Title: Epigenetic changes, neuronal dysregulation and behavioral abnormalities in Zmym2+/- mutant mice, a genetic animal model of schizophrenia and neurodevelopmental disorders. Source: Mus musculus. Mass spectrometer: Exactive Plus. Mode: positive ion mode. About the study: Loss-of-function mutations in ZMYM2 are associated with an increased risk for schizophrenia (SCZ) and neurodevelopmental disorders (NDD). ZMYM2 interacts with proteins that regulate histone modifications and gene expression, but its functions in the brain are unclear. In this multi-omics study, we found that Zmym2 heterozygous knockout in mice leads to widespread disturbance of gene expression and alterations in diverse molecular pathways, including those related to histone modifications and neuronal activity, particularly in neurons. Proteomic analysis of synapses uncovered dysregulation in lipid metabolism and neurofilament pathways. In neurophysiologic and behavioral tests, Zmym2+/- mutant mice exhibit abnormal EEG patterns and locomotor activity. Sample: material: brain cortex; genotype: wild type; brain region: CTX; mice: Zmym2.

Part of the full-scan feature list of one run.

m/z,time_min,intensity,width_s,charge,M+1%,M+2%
269.248,4.93,2.9e5,4,1,20,-
352.321,4.94,4.5e5,4,1,26,-
237.222,4.94,1.8e5,4,1,16,-
586.311,4.94,1.7e5,3,1,25,-
277.215,4.94,1.3e5,3,-,-,-
524.557,4.94,9.9e4,53,-,-,-
603.301,4.94,3.4e5,3,1,25,-
414.359,4.94,2.5e5,5,1,29,-
255.232,4.94,2.4e5,6,1,22,-
272.259,4.94,1.4e5,5,-,-,-
554.393,4.94,7.3e4,2,-,-,-
324.290,4.94,1.1e5,3,-,-,-
534.298,4.95,1.4e5,3,1,33,-
245.132,4.95,7.5e4,93,-,-,-
236.084,4.95,7.4e4,4,-,-,-
476.276,4.95,9.7e4,3,-,-,-
300.290,4.96,3.4e5,3,1,18,-
322.272,4.96,1.3e5,3,-,-,-
434.312,4.96,1.1e5,4,-,-,-
357.301,4.97,1.6e5,3,1,22,-
372.291,4.97,8.3e4,3,-,-,-
343.285,4.97,1.5e5,4,1,24,-
369.385,4.98,1.7e5,3,1,27,-
329.269,4.98,1.6e5,10,-,-,-
346.296,4.98,1.5e5,3,1,20,-
315.254,4.98,2.1e5,3,1,26,-
384.384,4.98,1.3e5,6,1,30,-
402.217,4.98,8.3e4,8,-,-,-
351.251,4.98,3.2e5,5,1,17,-
344.353,4.98,2.7e5,4,1,23,-
464.359,4.98,2.7e5,3,1,28,-
470.385,4.98,1.8e5,37,-,-,-
546.358,4.98,1.2e5,3,1,42,-
280.264,4.98,1.2e5,9,-,-,-
352.283,4.98,8.6e4,6,-,-,-
337.236,4.98,7.8e4,4,-,-,-
270.316,4.99,1.1e5,3,-,-,-
544.339,4.99,3.2e5,3,1,33,-
366.299,5.01,1.5e5,3,1,22,-
430.390,5.02,5.0e5,3,1,27,6
344.317,5.02,1.5e5,6,1,18,-
502.292,5.02,7.3e4,3,-,-,-
480.310,5.02,5.6e5,3,1,32,6
400.379,5.02,2.5e5,5,1,37,-
455.278,5.02,9.3e4,19,-,-,-
348.312,5.02,1.2e5,4,1,38,-
299.259,5.03,6.9e5,3,1,19,-
552.334,5.03,4.7e5,3,1,38,-
355.225,5.03,2.7e5,3,1,22,-
450.322,5.03,2.5e5,12,1,33,-
433.296,5.03,2.5e5,13,1,29,-
223.064,5.03,1.4e5,4,-,-,-
702.538,5.03,9.1e4,5,1,39,-
425.288,5.03,5.8e5,3,1,25,-
461.360,5.03,4.5e5,3,1,27,-
434.349,5.03,2.5e5,3,1,32,-
334.296,5.03,1.7e5,3,-,-,-
425.267,5.04,3.3e5,3,1,28,-
658.511,5.04,1.1e5,6,1,43,-
330.301,5.05,1.4e5,11,-,-,-
614.485,5.06,1.6e5,6,-,-,-
376.319,5.06,1.4e5,4,-,-,-
570.459,5.06,2.2e5,7,1,35,-
443.245,5.06,1.4e5,3,1,23,-
336.327,5.06,1.4e5,5,-,-,-
311.295,5.06,9.3e4,7,-,-,-
417.241,5.06,8.2e4,3,1,35,-
438.290,5.06,1.1e5,3,-,-,-
396.311,5.06,7.2e4,3,-,-,-
379.285,5.07,2.3e5,3,1,25,-
416.338,5.07,1.1e5,6,-,-,-
338.342,5.07,8.6e4,4,-,-,-
372.348,5.08,8.2e4,5,-,-,-
374.364,5.09,6.2e5,3,1,26,-
267.230,5.09,8.4e4,7,-,-,-
510.357,5.10,4.0e5,3,1,28,-
367.322,5.10,1.1e5,7,-,-,-
372.385,5.10,1.1e5,7,-,-,-
349.272,5.10,1.8e5,6,1,26,-
341.306,5.10,3.8e5,7,1,22,-
309.280,5.10,1.0e5,8,1,25,-
322.272,5.11,5.0e5,4,1,21,-
327.290,5.11,2.4e5,7,1,24,-
535.356,5.11,8.0e4,4,-,-,-
311.256,5.11,3.0e5,4,1,18,-
289.274,5.11,2.5e5,3,1,17,-
400.343,5.11,1.6e5,4,1,30,-
572.373,5.11,1.4e5,3,1,39,-
358.332,5.11,1.1e5,7,1,25,-
388.395,5.11,8.8e4,3,1,31,-
355.071,5.11,7.5e4,3,-,-,-
544.339,5.12,7.4e5,3,1,32,-
438.380,5.12,5.8e5,8,1,31,-
482.406,5.12,5.3e5,8,1,31,-
394.354,5.12,4.3e5,7,1,27,-
526.432,5.12,3.6e5,7,1,37,-
369.301,5.12,2.0e5,4,1,14,-
377.327,5.12,1.5e5,4,-,-,-
487.304,5.12,1.1e5,9,1,30,-
403.128,5.12,1.1e5,3,1,36,-
468.406,5.12,9.7e4,17,1,31,-
306.301,5.12,7.6e4,4,-,-,-
270.978,5.12,7.3e4,37,-,-,-
350.327,5.12,2.9e5,8,1,19,-
333.301,5.12,2.1e5,4,1,20,-
476.396,5.12,2.0e5,3,1,30,-
388.343,5.12,1.6e5,3,1,30,-
351.290,5.12,1.3e5,4,1,26,-
520.423,5.12,9.1e4,3,-,-,-
629.316,5.12,7.8e4,3,-,-,-
383.317,5.13,4.7e5,4,1,22,-
405.299,5.13,1.5e5,4,1,32,-
348.275,5.13,8.6e4,5,-,-,-
377.267,5.13,1.5e5,4,1,28,-
530.326,5.14,5.2e5,3,1,35,7
480.310,5.14,5.0e5,4,1,31,6
432.370,5.14,2.7e5,3,1,32,-
365.306,5.14,2.2e5,4,1,25,-
347.295,5.14,9.0e4,4,-,-,-
492.332,5.15,1.3e5,3,-,-,-
435.311,5.15,9.6e4,14,1,30,-
491.329,5.16,3.1e5,3,-,-,-
469.347,5.16,8.8e4,3,-,-,-
463.132,5.17,6.2e5,3,1,37,24
297.083,5.17,2.4e5,4,-,-,-
354.337,5.17,1.1e5,5,1,31,-
376.320,5.17,8.0e4,4,-,-,-
480.158,5.18,3.0e5,3,1,45,24
223.064,5.18,2.2e5,3,-,-,-
385.380,5.18,1.6e5,3,1,25,-
494.174,5.18,1.0e5,3,1,38,22
445.121,5.18,2.1e5,3,1,38,24
457.293,5.19,1.3e5,11,1,31,-
352.322,5.20,7.3e4,3,-,-,-
427.304,5.21,1.2e5,4,1,22,-
270.280,5.21,2.3e5,3,1,20,-
683.545,5.22,3.5e5,2,1,46,10
355.273,5.22,2.4e5,3,-,-,-
349.238,5.22,2.0e5,7,-,-,-
371.221,5.22,9.4e4,5,-,-,-
568.355,5.23,1.1e5,3,-,-,-
617.316,5.23,1.0e5,3,-,-,-
679.419,5.23,7.4e4,3,-,-,-
343.285,5.24,1.8e5,5,1,22,-
339.290,5.24,8.6e4,5,-,-,-
360.312,5.24,2.4e5,3,1,18,-
365.267,5.24,2.4e5,4,1,21,-
357.301,5.24,2.2e5,5,1,20,-
374.327,5.24,8.7e4,5,1,35,-
371.316,5.25,2.2e5,5,1,25,-
480.346,5.25,1.2e5,6,1,36,-
325.274,5.25,8.4e4,5,-,-,-
337.272,5.27,4.9e5,3,1,21,-
311.256,5.27,2.4e5,3,1,16,-
329.194,5.27,1.0e5,3,-,-,-
347.316,5.27,1.1e5,3,-,-,-
346.333,5.28,1.1e5,3,-,-,-
481.389,5.28,7.5e4,10,-,-,-
297.279,5.29,7.6e5,4,-,-,-
444.370,5.29,1.3e5,13,-,-,-
379.262,5.29,1.1e5,1,-,-,-
517.205,5.29,9.1e4,1,-,-,-
438.299,5.29,5.2e5,4,-,-,-
385.346,5.29,2.2e5,1,-,-,-
367.336,5.29,2.0e5,1,-,-,-
432.227,5.29,1.9e5,1,-,-,-
482.361,5.29,1.6e5,3,-,-,-
433.329,5.29,1.3e5,1,-,-,-
604.532,5.29,9.3e4,1,-,-,-
596.490,5.29,7.5e4,5,-,-,-
326.306,5.30,3.2e5,3,-,-,-
397.331,5.30,2.4e5,2,-,-,-
411.225,5.30,2.2e5,1,-,-,-
497.240,5.30,1.8e5,1,-,-,-
463.340,5.30,1.6e5,1,-,-,-
282.279,5.30,1.3e5,1,-,-,-
540.428,5.30,1.2e5,44,-,-,-
668.349,5.30,4.2e5,1,-,-,-
583.325,5.30,3.0e5,2,-,-,-
548.372,5.30,2.5e5,2,-,-,-
427.342,5.30,2.3e5,1,-,-,-
489.242,5.30,2.3e5,1,-,-,-
700.591,5.30,1.7e5,1,-,-,-
746.519,5.31,5.9e5,4,-,-,-
374.307,5.31,6.6e5,6,-,-,-
498.416,5.31,3.1e5,21,-,-,-
759.530,5.32,7.5e5,3,-,-,-
713.512,5.32,7.0e5,4,-,-,-
768.522,5.32,3.9e5,5,-,-,-
289.275,5.32,3.2e5,4,-,-,-
392.288,5.32,3.0e5,149,-,-,-
685.578,5.32,6.3e5,3,-,-,-
371.239,5.32,4.4e5,6,-,-,-
439.248,5.33,4.4e5,4,-,-,-
989.566,5.33,4.8e5,4,-,-,-
690.534,5.33,3.1e5,4,-,-,-
278.233,5.34,1.9e5,37,-,-,-
354.338,5.34,5.2e5,4,-,-,-
760.535,5.34,3.2e5,4,-,-,-
668.349,5.34,2.8e5,3,-,-,-
